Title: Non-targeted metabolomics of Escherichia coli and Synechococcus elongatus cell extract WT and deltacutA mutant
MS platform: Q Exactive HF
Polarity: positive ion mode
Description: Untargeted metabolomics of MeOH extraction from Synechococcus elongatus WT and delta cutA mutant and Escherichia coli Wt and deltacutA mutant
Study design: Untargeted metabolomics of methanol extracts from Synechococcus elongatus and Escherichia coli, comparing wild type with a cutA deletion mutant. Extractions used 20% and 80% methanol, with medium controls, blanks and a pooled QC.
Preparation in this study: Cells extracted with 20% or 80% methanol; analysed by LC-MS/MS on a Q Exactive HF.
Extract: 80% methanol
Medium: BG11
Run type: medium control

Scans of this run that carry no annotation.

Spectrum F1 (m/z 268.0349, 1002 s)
# intense (>20%)
73.0473,74.0468,91.0579,220.2436,252.0052,253.9831,266.0212,268.0360
# moderate (5-20%)
74.0510,230.0014

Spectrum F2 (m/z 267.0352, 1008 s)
# intense (>20%)
73.0474,91.0578,229.0015,252.9831,265.0197,267.0349
# moderate (5-20%)
225.0426,227.0223,248.9880,251.0037

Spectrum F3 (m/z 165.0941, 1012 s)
# intense (>20%)
73.0474,91.0579
# moderate (5-20%)
57.0342,72.9376,75.0265,93.0369,102.9479,103.0576,109.1013,119.0853

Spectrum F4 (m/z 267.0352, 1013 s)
# intense (>20%)
73.0474,91.0578,229.0012,252.9836,265.0194,267.0348
# moderate (5-20%)
211.0279,225.0427,227.0218,251.0031

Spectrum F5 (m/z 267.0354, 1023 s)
# intense (>20%)
73.0474,91.0578,229.0015,252.9834,265.0194,267.0345
# moderate (5-20%)
211.0270,225.0425,227.0230,251.0030

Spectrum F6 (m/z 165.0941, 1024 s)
# intense (>20%)
73.0474,91.0578
# moderate (5-20%)
57.0341,75.0264,93.0367,103.0575,114.0733,137.0593
# faint (<5%)
109.1009,137.1523

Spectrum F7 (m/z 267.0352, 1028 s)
# intense (>20%)
73.0474,91.0578,229.0012,252.9833,265.0201,267.0353
# moderate (5-20%)
114.0736,217.9843,227.0226,251.0037

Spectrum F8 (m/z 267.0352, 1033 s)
# intense (>20%)
73.0474,91.0578,229.0012,252.9828,265.0193,267.0347
# moderate (5-20%)
211.0277,225.0426,227.0215,251.0048

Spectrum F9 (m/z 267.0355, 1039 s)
# intense (>20%)
73.0473,91.0578,229.0009,252.9826,265.0193,267.0350
# moderate (5-20%)
211.0277,225.0426,227.0217,251.0049

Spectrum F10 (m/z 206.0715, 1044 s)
# intense (>20%)
130.0175,178.0385,206.0717
# moderate (5-20%)
56.9655,80.9482,112.0071,116.0531,160.0278,163.9870,196.0491

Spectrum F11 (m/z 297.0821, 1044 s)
# intense (>20%)
73.0472,91.0577,128.9633,162.9969,181.0083,194.0111,232.0268,266.9992,283.0302
# moderate (5-20%)
104.9926

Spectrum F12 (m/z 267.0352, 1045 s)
# intense (>20%)
73.0473,91.0578,229.0014,252.9828,265.0189,267.0348
# moderate (5-20%)
211.0271,217.9949,225.0430,227.0219

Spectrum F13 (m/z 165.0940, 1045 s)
# intense (>20%)
73.0474,91.0578
# moderate (5-20%)
93.0373,103.0576,114.0736,119.0857,137.0594,165.0905
# faint (<5%)
95.0861,137.0962

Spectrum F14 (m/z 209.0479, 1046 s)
# intense (>20%)
67.0074,149.1290,209.0476

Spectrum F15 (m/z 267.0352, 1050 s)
# intense (>20%)
73.0474,91.0578,229.0013,252.9832,265.0199,267.0348
# moderate (5-20%)
211.0275,225.0436,227.0220,251.0040

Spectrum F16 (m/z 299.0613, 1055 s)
# intense (>20%)
91.0579,268.9991,269.9784,283.0497,285.0281
# moderate (5-20%)
73.0470,137.9932,146.0140,150.1438

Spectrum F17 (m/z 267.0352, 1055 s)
# intense (>20%)
73.0474,91.0578,229.0008,252.9830,265.0198,267.0349
# moderate (5-20%)
211.0268,225.0419,227.0223,251.0044

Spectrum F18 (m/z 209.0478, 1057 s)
# intense (>20%)
111.0662,125.0819,207.0329,209.0469
# moderate (5-20%)
95.0490,107.0856,192.9807,193.0164,194.9960

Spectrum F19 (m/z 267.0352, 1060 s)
# intense (>20%)
73.0474,91.0578,229.0009,252.9830,265.0192,267.0347
# moderate (5-20%)
211.0267,225.0422,227.0217,251.0038

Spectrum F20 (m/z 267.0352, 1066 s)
# intense (>20%)
73.0473,91.0578,229.0009,252.9829,265.0196,267.0349
# moderate (5-20%)
211.0267,225.0420,227.0222,251.0039

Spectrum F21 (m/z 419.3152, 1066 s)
# intense (>20%)
57.0705,71.0861,85.1017,149.0233

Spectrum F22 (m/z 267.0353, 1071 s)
# intense (>20%)
73.0474,91.0578,229.0011,252.9830,265.0195,267.0349
# moderate (5-20%)
211.0266,225.0418,227.0219,251.0051

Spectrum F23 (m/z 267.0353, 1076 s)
# intense (>20%)
73.0474,91.0578,229.0010,252.9833,265.0193,267.0348
# moderate (5-20%)
211.0271,225.0423,227.0223,251.0044

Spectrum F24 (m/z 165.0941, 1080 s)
# intense (>20%)
73.0473,91.0578
# moderate (5-20%)
57.0342,75.0263,93.0369,103.0572,114.0733,119.0521,123.0914,137.0596
